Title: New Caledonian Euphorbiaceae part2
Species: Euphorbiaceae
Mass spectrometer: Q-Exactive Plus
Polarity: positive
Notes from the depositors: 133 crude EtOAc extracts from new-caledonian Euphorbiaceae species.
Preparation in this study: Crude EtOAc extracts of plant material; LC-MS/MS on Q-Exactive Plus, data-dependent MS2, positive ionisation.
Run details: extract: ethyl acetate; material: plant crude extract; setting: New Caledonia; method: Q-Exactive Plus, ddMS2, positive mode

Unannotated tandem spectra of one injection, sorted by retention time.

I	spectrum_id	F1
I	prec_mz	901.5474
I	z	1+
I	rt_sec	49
m/z (Th)	INTENSITY
69.0705	4
473.1906	3
499.2123	25
500.2130	3
501.2360	4
516.2156	3
517.2231	25
518.2270	6
527.2080	5
529.2232	23
530.2258	4
535.2347	6
545.2180	100
546.2210	20
555.2022	8
561.2115	4
562.2180	4
563.2276	6
573.2128	27
574.2148	6
605.2388	11
606.2422	3

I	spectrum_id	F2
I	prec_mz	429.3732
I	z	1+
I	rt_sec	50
m/z (Th)	INTENSITY
57.0705	23
61.0113	5
69.0705	3
71.0862	16
81.0704	10
85.0289	4
85.1018	5
93.0704	4
95.0860	16
97.0286	4
107.0853	3
109.1015	5
149.0965	9
163.1120	9
164.0834	12
165.0911	100
166.0938	3
177.0909	11
187.1118	3
191.1072	9
205.1225	13
311.2947	9

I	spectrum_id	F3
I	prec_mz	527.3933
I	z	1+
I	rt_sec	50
m/z (Th)	INTENSITY
95.0855	17
153.0186	14
232.2574	16
336.8022	100
337.8083	15
346.7868	24
354.8127	71
364.7971	83
366.8116	16
377.8039	13
382.8095	22
422.8041	61
434.8143	14
527.3898	15

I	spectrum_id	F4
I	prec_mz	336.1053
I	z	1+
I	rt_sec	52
m/z (Th)	INTENSITY
61.0114	12
62.0192	13
70.9673	2
72.9375	4
79.0217	4
90.0155	3
134.9565	5
150.9510	15
178.9464	7
190.8740	3
192.9469	3
196.9566	3
207.8753	3
208.8836	6
213.8859	4
220.8834	4
225.8861	39
248.8770	6
255.2703	3
276.8745	4
336.1051	100

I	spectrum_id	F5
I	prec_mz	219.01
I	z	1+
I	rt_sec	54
m/z (Th)	INTENSITY
61.0113	27
62.0191	2
63.0070	5
79.0215	6
89.9402	3
133.9594	5
134.9561	65
139.0004	5
140.9959	4
150.9510	40
152.9665	25
157.0109	65
158.0139	14
158.9534	5
159.0065	100
168.9617	6
174.9512	7
178.9458	11
192.9621	62
196.9563	10
200.9990	8
219.0093	12

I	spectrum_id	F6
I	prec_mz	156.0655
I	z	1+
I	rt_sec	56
m/z (Th)	INTENSITY
53.9398	4
61.0113	12
72.9377	19
73.0290	51
81.0340	6
84.0449	100
90.9481	8
109.0287	35
109.0653	4
110.0239	95
110.0603	18
110.0715	4
113.9639	32
115.9644	9
119.0493	4
126.9554	6
127.0391	32
128.0424	5
131.9743	8
137.0598	7
138.0549	45
156.0653	23

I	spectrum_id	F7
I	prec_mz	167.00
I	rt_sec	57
m/z (Th)	INTENSITY
61.0113	26
62.0190	4
62.9906	5
71.9300	9
72.9377	6
78.0139	12
79.0217	35
79.0548	5
88.9529	8
90.9480	9
116.9095	14
120.0810	8
123.0054	5
134.9198	69
139.0003	20
141.0159	15
142.9669	43
143.9671	14
149.0236	9
150.9511	7
152.9304	17
157.0109	100

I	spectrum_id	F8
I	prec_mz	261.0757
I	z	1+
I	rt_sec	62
m/z (Th)	INTENSITY
65.0458	8
67.0548	14
83.0497	17
95.0495	81
107.0495	27
123.0444	15
135.0441	26
139.0390	100
151.0388	20
159.0439	18
163.0389	11
169.0650	8
173.0596	9
177.0539	15
179.0338	15
187.0755	8
197.0608	13
201.0547	12
215.0703	55
233.0812	9
243.0652	41
261.0751	14

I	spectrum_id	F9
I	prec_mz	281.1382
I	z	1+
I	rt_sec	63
m/z (Th)	INTENSITY
81.0703	39
109.0287	34
109.0650	36
119.0856	51
127.0391	37
131.0856	49
135.0805	64
143.0856	51
145.0648	100
145.1012	54
149.0598	30
157.1011	67
159.0804	48
159.1166	35
163.0753	45
165.0910	36
171.1165	44
173.0959	77
185.0958	44
187.1119	41
191.0700	45
199.1117	49

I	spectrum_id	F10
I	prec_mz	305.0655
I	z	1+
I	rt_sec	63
m/z (Th)	INTENSITY
61.0112	4
109.0286	27
123.0442	15
127.0390	84
133.0288	3
139.0389	35
151.0389	85
152.0428	5
153.0182	100
153.0544	13
154.0224	3
155.0338	51
173.0597	2
175.0387	3
179.0339	8
193.0492	3
228.9288	12
245.9303	3
246.9383	9
263.9416	3
287.0546	3
305.0647	9

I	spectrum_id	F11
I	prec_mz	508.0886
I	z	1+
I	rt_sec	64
m/z (Th)	INTENSITY
55.9350	29
65.0237	21
65.0272	9
90.9480	7
150.9513	19
165.9718	6
167.9867	5
179.9867	16
194.0023	21
196.0188	7
207.9809	6
218.9772	32
228.1520	6
232.0181	8
232.0548	5
246.0357	6
257.2415	6
260.0496	100
263.0359	60
290.0252	6
290.0594	8
304.0390	8

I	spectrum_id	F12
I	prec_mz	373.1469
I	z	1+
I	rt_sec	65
m/z (Th)	INTENSITY
151.0392	1
197.8915	1
207.8766	1
211.0943	7
225.8860	12
228.9998	2
236.9906	4
254.9998	1
294.9542	11
295.9510	1
373.1460	100

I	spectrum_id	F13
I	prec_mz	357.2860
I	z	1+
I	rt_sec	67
m/z (Th)	INTENSITY
69.0702	3
96.0812	16
113.1076	5
114.0916	92
115.0954	2
131.1180	34
209.1649	24
226.1914	8
227.1753	100
228.1786	7
244.2018	56
245.2050	3
322.2487	12
339.2752	12
340.2590	32
341.2618	4
357.2859	47

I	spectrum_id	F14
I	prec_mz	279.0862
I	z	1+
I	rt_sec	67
m/z (Th)	INTENSITY
61.0113	7
67.0548	5
83.0496	8
95.0496	20
107.0494	5
114.0919	2
123.0443	4
135.0443	2
139.0389	100
141.0546	14
149.0233	32
151.0393	9
167.0342	2
169.0497	4
179.0338	19
215.0704	8
243.0641	8
261.0753	4

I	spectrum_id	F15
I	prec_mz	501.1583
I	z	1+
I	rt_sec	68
m/z (Th)	INTENSITY
317.0838	14
331.1005	17
355.1010	13
367.8290	4
380.7881	3
384.2350	3
501.1563	100

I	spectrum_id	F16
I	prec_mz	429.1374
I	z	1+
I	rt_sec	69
m/z (Th)	INTENSITY
82.0392	2
84.0187	5
95.0108	9
96.0184	5
112.0133	5
113.0211	18
126.0292	2
157.0473	6
177.0155	3
185.0420	23
192.0393	100
193.0456	8
201.0362	9
202.0449	2
203.0521	8
235.0576	11
259.0788	15
398.1185	32
399.1243	16
429.1363	57

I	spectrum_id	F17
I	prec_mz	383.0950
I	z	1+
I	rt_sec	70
m/z (Th)	INTENSITY
85.0287	3
151.0390	34
181.0494	3
185.0419	100
186.0459	3
206.0184	3
208.9541	2
221.0417	37
221.0787	7
263.9722	4

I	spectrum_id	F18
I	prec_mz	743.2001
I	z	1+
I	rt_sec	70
m/z (Th)	INTENSITY
185.0420	100
186.0456	3
221.0420	56
383.0941	39
384.0979	5

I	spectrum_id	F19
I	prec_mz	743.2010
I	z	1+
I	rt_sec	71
m/z (Th)	INTENSITY
185.0422	100
186.0456	11
221.0420	56
222.0456	9
383.0942	31
384.0985	10

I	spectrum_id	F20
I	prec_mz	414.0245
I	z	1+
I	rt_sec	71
m/z (Th)	INTENSITY
131.9504	3
158.9737	2
175.9763	5
181.0494	100
182.0531	5
186.9686	3
215.9712	2
225.9922	8
234.9896	3
238.9640	4
244.0029	2
252.9794	4
253.9871	3
269.9812	4
280.0029	2
287.9925	9
293.9817	16
294.9873	4
306.0040	4
306.9886	3
319.9975	3

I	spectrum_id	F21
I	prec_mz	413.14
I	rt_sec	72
m/z (Th)	INTENSITY
64.0251	5
64.0288	13
131.9506	4
157.9659	4
175.9768	4
181.0495	100
225.9919	9
238.9639	5
244.0031	3
253.9879	3
269.9816	4
287.9929	9
293.9821	17
306.0020	5
306.9904	2
311.9928	2
319.9975	5
413.1413	91

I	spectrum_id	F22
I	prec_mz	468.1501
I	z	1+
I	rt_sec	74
m/z (Th)	INTENSITY
121.0285	16
123.0441	15
133.0286	3
150.0547	5
151.0390	11
186.0760	100
187.0791	5
228.0865	5

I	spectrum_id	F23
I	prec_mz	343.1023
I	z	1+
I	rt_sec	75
m/z (Th)	INTENSITY
69.0340	6
81.0340	17
85.0290	6
99.0443	2
109.0288	6
123.0444	3
140.0467	10
151.0389	11
155.0701	7
171.0652	2
181.0494	100
182.0527	4

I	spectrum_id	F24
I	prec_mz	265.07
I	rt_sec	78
m/z (Th)	INTENSITY
97.0287	3
121.0287	2
127.0392	4
139.0390	100
140.0424	5
142.9503	2
163.0389	4
167.0338	2
177.0545	4
191.0704	3
201.0547	4
203.0343	2
205.0495	3
219.0653	5
221.0443	14
229.0495	7
247.0600	8
265.0706	20

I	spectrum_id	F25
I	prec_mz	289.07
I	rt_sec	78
m/z (Th)	INTENSITY
123.0443	100
124.0467	4
127.0396	2
135.0439	3
139.0390	32
145.0286	4
151.0390	6
155.0339	2
163.0390	36
164.0425	2
187.0386	5
197.0596	3
205.0495	8
243.0655	2
245.0444	8

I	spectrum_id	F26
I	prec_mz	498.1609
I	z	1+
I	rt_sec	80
m/z (Th)	INTENSITY
123.0442	15
133.0285	3
150.0549	5
151.0390	35
152.0422	3
169.0498	2
186.0761	100
187.0796	5
228.0867	4

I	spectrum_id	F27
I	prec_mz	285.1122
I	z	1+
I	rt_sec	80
m/z (Th)	INTENSITY
79.0218	3
161.0597	23
165.0692	3
193.0649	6
210.0672	4
221.0596	21
222.0652	3
225.0909	61
226.0943	4
238.0624	5
253.0858	100
254.0907	14
270.0881	6
285.1119	28

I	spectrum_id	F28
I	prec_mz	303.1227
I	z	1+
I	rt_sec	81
m/z (Th)	INTENSITY
119.0494	2
123.0441	7
137.0597	100
138.0632	5
139.0390	2
142.0863	4
147.0442	6
149.0600	3
151.0390	16
151.0753	3
153.0547	16
167.0703	34
183.0806	4
184.0972	3
211.0755	3
243.1020	3
271.0966	3

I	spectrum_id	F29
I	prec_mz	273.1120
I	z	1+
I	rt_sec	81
m/z (Th)	INTENSITY
63.9100	10
119.0494	8
121.0650	23
123.0444	12
137.0596	8
149.0597	51
151.0753	28
151.9590	7
153.0699	25
181.0648	98
182.0694	9
195.0805	16
195.9490	9
198.0674	10
209.0597	29
211.0760	9
213.0910	100
214.0944	8
239.0700	8
241.0858	63
242.0914	12
273.1082	16

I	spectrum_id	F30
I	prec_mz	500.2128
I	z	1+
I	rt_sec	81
m/z (Th)	INTENSITY
137.0597	100
138.0633	6
151.0394	8
152.0422	4
186.0760	25
187.0796	13

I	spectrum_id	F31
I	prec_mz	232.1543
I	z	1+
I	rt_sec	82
m/z (Th)	INTENSITY
55.0550	6
69.0705	4
83.0497	2
96.0811	4
101.0601	4
114.0916	100
115.0757	3
115.0951	4
132.1020	18
214.1438	27
215.1464	2

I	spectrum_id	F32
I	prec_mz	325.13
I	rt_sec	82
m/z (Th)	INTENSITY
76.9852	4
81.0341	17
137.0596	6
153.0186	8
181.0495	23
189.0529	27
250.0811	100
251.0856	5
325.1262	41

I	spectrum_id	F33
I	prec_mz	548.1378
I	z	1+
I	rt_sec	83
m/z (Th)	INTENSITY
96.0428	1
151.0389	2
175.0001	2
194.0811	22
234.0746	8
355.0635	19
396.1267	15
397.1312	2
533.1110	2
548.1371	100

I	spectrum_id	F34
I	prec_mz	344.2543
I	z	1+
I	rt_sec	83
m/z (Th)	INTENSITY
89.0602	3
96.0812	5
114.0916	100
115.0950	3
131.1180	17
160.0755	2
214.1434	3
227.1752	34
228.1592	11
244.2018	11
326.2434	13
327.2264	10

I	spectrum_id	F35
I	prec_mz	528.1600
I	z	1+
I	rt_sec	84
m/z (Th)	INTENSITY
63.9390	2
63.9428	5
123.0441	7
150.0549	2
151.0390	100
152.0423	49
153.0182	11
153.0437	7
154.0213	3
181.0493	11
186.0761	41
187.0788	2
195.0648	3
212.0917	9
213.0951	6

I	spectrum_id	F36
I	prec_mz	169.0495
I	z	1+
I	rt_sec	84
m/z (Th)	INTENSITY
61.0114	4
79.0217	3
81.0340	6
81.0705	3
107.0858	3
109.0287	30
111.0077	2
111.0443	3
123.0447	3
123.1170	2
124.1124	4
126.0312	18
127.0394	4
134.9199	8
141.0546	100
142.0580	4
150.9509	3
151.0390	11
154.0259	5
155.0338	9
159.0062	3
169.0495	56

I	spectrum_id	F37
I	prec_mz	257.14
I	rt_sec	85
m/z (Th)	INTENSITY
57.0342	8
64.0293	6
64.0330	3
75.0446	3
89.9402	3
101.9502	4
105.0702	18
133.0648	62
134.0683	4
134.9561	49
137.0597	100
138.0629	5
150.9510	33
152.9666	17
163.0750	8
165.0910	22
168.9616	6
175.0753	4
178.9458	21
196.9564	12
197.9743	4
234.9523	3

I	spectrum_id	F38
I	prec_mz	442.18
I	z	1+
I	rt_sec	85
m/z (Th)	INTENSITY
82.0393	3
83.0108	5
84.0186	5
95.0108	11
96.0185	4
112.0133	8
113.0211	18
126.0284	4
156.0391	3
157.0470	5
185.0419	22
201.0367	12
202.0441	7
203.0523	10
204.0754	30
205.0815	8
243.0836	4
259.0782	13
266.0721	7
279.1200	14
280.1238	4
442.1763	100

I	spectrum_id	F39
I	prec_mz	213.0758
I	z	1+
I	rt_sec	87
m/z (Th)	INTENSITY
88.0761	14
95.0494	4
98.9756	7
107.0494	57
110.9756	5
112.0758	3
123.0441	14
128.9861	3
135.0440	23
140.0467	100
141.0503	4
145.0400	5
151.0386	5
152.1067	9
153.0545	3
155.0701	69
156.0737	5
163.0388	68
164.0426	5
167.0702	27
183.0650	3
195.0650	4

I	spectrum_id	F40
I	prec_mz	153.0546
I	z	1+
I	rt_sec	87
m/z (Th)	INTENSITY
55.0549	6
69.0705	26
71.9299	3
79.0181	6
83.0497	3
93.0339	5
95.0131	5
107.0132	4
107.0859	4
109.0113	3
109.9589	3
110.0365	34
111.0447	8
111.9685	6
123.0084	5
125.0236	7
125.0598	100
126.0632	3
139.0389	20
143.0338	12
148.9769	4
153.0545	46

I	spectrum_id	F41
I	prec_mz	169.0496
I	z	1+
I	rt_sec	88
m/z (Th)	INTENSITY
61.0113	4
65.0392	2
79.0216	3
81.0340	11
95.0496	3
109.0287	65
111.0442	3
123.0441	2
124.1122	4
126.0313	20
127.0392	7
134.9198	7
141.0546	100
142.0575	4
150.9508	2
151.0502	2
151.0753	2
154.0259	3
155.0339	21
159.0065	3
169.0495	37

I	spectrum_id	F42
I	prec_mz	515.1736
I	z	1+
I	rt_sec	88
m/z (Th)	INTENSITY
63.9241	2
63.9277	9
113.0211	1
141.0522	1
169.0475	5
177.0159	1
185.0424	4
187.0574	1
191.0319	4
192.0394	3
206.0549	5
207.0629	3
229.0684	1
243.0839	3
289.0901	1
315.1050	3
331.0997	10
369.1148	14
370.1215	1
485.1271	5
500.1481	1
515.1736	100

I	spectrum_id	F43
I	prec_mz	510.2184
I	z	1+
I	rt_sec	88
m/z (Th)	INTENSITY
57.0343	4
63.8844	7
69.0342	10
71.0498	32
75.0447	2
83.0497	7
85.0290	42
111.0446	3
125.0599	2
129.0549	14
147.0654	2
153.0548	24
154.0626	4
167.0703	2
170.0576	9
185.0811	100
186.0843	6
197.0816	6
209.0808	4
251.0923	3
277.1070	5

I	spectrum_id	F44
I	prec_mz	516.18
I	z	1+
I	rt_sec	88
m/z (Th)	INTENSITY
113.0215	7
141.0519	2
169.0473	13
171.0242	2
177.0156	2
185.0424	10
186.0493	2
187.0589	5
191.0321	6
192.0402	10
206.0556	13
207.0628	9
243.0850	5
289.0890	5
315.1061	8
331.1003	29
332.1043	5
369.1161	32
370.1213	10
485.1273	16
486.1308	7
516.1776	100

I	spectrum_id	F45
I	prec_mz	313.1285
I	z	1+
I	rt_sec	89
m/z (Th)	INTENSITY
69.0342	100
95.0497	5
111.0447	4
167.0704	8
170.0575	15
178.0627	6
182.0576	37
183.0638	3
185.0814	3
191.0709	3
194.0576	10
197.0811	58
198.0844	4
206.0582	3
209.0811	8
219.0652	4
220.0729	10
221.0803	4
223.0611	3
235.0963	6
251.0920	3
277.1071	8

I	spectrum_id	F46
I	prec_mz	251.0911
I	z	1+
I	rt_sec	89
m/z (Th)	INTENSITY
163.0756	28
166.0630	7
167.0705	9
176.0471	11
177.0550	12
178.0625	7
180.0783	11
181.0861	13
191.0706	57
192.0784	100
193.0829	8
195.1019	22
205.0501	8
207.0653	9
208.0737	12
209.0810	9
219.0654	25
220.0732	49
221.0447	15
223.0968	41
236.0683	28
251.0917	11

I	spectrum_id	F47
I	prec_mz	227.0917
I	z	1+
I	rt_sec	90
m/z (Th)	INTENSITY
109.0653	8
121.0649	5
135.0444	8
137.0599	11
139.0755	23
151.0756	7
152.0468	10
153.0555	5
155.0710	7
163.0392	9
166.0627	26
167.0704	100
168.0739	7
177.0547	5
178.0626	85
179.0673	7
181.0860	23
183.0655	8
195.0654	16
196.0727	6
209.0810	34
227.0924	5

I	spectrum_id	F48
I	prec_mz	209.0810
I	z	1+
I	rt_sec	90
m/z (Th)	INTENSITY
121.0653	6
136.0523	5
149.0601	5
151.0755	9
163.0395	5
166.0627	38
167.0662	2
177.0547	5
178.0627	100
179.0340	17
179.0663	7
181.0861	28
182.0895	2
194.0576	50
195.0287	2
195.0605	3
203.9385	2
209.0811	24

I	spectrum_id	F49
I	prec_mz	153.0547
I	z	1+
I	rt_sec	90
m/z (Th)	INTENSITY
63.8917	4
69.0705	4
79.0182	3
82.0417	2
93.0340	4
95.0131	4
95.0496	2
107.0132	3
107.0492	3
110.0365	37
111.0448	6
111.9686	3
123.0084	3
125.0235	2
125.0599	100
126.0632	4
130.9668	2
139.0389	20
143.0341	3
153.0546	46

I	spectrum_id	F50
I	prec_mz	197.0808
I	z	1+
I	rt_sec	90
m/z (Th)	INTENSITY
73.0290	26
118.9249	3
125.0599	16
149.0596	3
151.0390	100
151.0747	5
152.0458	7
179.0703	22
182.0574	47
183.0606	3
197.0808	9

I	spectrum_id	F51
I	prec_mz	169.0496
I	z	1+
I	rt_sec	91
m/z (Th)	INTENSITY
65.0392	9
81.0340	6
93.0339	31
109.0287	29
110.0370	3
111.0079	2
111.0443	24
125.0598	13
126.0312	18
141.0546	100
142.0580	4
151.0389	7
154.0260	4
155.0337	4
169.0495	37

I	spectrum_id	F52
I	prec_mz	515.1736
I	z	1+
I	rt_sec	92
m/z (Th)	INTENSITY
50.9117	2
55.9833	1
63.9250	5
63.9284	24
87.0729	1
150.8248	1
163.9428	2
169.0469	3
185.0423	6
191.0309	2
206.0553	6
207.0624	3
235.7709	1
243.0833	2
315.1049	3
331.0989	10
369.1165	13
485.1252	9
515.1732	100

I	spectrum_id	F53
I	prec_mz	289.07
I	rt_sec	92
m/z (Th)	INTENSITY
123.0443	100
124.0479	3
135.0442	4
139.0390	33
145.0284	3
151.0389	5
159.0443	2
163.0390	40
187.0391	7
197.0598	3
205.0495	7
225.0547	3
243.0650	4
245.0446	3
271.0597	5

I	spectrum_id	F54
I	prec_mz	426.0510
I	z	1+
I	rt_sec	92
m/z (Th)	INTENSITY
123.0443	2
139.0390	7
161.0595	2
163.0391	12
194.9740	6
205.9656	5
217.9896	7
223.9768	31
229.0497	9
237.9559	52
241.9876	21
246.9928	100
247.0602	6
247.9959	7
259.0615	8
265.0031	9
301.9859	2
314.9955	22
316.0042	10
334.0138	6
343.9979	72
345.0014	8

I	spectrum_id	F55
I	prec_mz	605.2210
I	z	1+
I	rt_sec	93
m/z (Th)	INTENSITY
185.0426	5
257.0795	3
275.0894	4
397.1274	4
409.1261	3
411.1407	12
427.1360	28
428.1450	8
442.1603	16
443.1674	85
444.1698	10
605.2205	100

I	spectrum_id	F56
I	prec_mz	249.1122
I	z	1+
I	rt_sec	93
m/z (Th)	INTENSITY
129.0700	22
131.0857	34
141.0699	7
143.0857	9
145.0650	7
157.0649	17
159.0805	77
160.0838	7
161.0962	24
169.0761	6
170.0724	8
171.0802	17
173.0598	7
187.0754	53
188.0804	6
189.0911	27
199.0753	11
204.0782	34
216.0783	13
221.1170	7
231.1016	23
249.1121	100

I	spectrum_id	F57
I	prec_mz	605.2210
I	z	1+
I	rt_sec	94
m/z (Th)	INTENSITY
185.0421	10
249.1132	5
257.0791	5
275.0894	5
318.0696	5
393.1294	3
397.1274	6
409.1264	4
411.1412	13
412.1452	6
427.1365	35
428.1413	19
429.1469	4
435.1247	4
442.1594	19
443.1672	100
444.1707	43
445.1726	4
605.2206	93

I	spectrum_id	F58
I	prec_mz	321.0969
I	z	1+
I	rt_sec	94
m/z (Th)	INTENSITY
133.0284	4
135.0441	7
139.0390	50
140.0425	2
153.0546	100
154.0579	5
163.0390	14
177.0547	4
183.0652	4
195.0652	3
209.0808	9

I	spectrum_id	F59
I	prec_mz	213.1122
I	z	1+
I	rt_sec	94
m/z (Th)	INTENSITY
79.0548	2
103.0547	3
105.0702	2
107.0495	50
108.0527	3
131.0494	2
135.0805	18
154.0624	2
163.0753	27
164.0788	2
167.0703	100
168.0738	7
180.0780	4
195.1014	9

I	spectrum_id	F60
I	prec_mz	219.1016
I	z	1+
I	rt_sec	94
m/z (Th)	INTENSITY
129.0701	17
131.0857	32
134.9561	5
141.0698	19
144.0570	6
157.0649	22
158.0726	8
159.0067	9
159.0805	35
169.0645	14
170.0719	6
174.0676	54
175.0751	13
186.0677	13
187.0754	8
189.0910	100
190.0945	11
191.1071	7
192.9619	4
201.0910	44
202.0941	4
219.1016	44

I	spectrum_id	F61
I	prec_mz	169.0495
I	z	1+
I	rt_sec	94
m/z (Th)	INTENSITY
68.9976	3
81.0340	6
83.0497	2
109.0287	27
111.0078	2
111.0443	4
126.0313	18
134.9199	2
141.0546	100
142.0581	4
154.0261	4
155.0341	3
169.0496	37

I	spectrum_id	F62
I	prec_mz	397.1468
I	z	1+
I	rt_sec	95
m/z (Th)	INTENSITY
55.9959	1
63.9641	24
63.9670	3
69.8985	2
109.8776	1
122.0440	1
143.0188	1
153.0178	2
181.0495	7
293.2950	2
319.0429	2
337.0154	5
337.0520	3
340.2415	1
378.2356	8
379.2417	2
397.1465	100

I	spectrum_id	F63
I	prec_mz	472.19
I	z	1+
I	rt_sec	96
m/z (Th)	INTENSITY
95.0107	8
96.0186	5
112.0134	6
113.0211	14
126.0288	4
157.0471	4
185.0421	20
201.0370	8
202.0441	4
203.0526	11
219.0628	6
234.0861	100
235.0905	27
259.0784	23
260.0809	5
277.1044	13
278.1073	4
309.1317	4
440.1629	6
441.1727	16
442.1756	7
472.1869	37
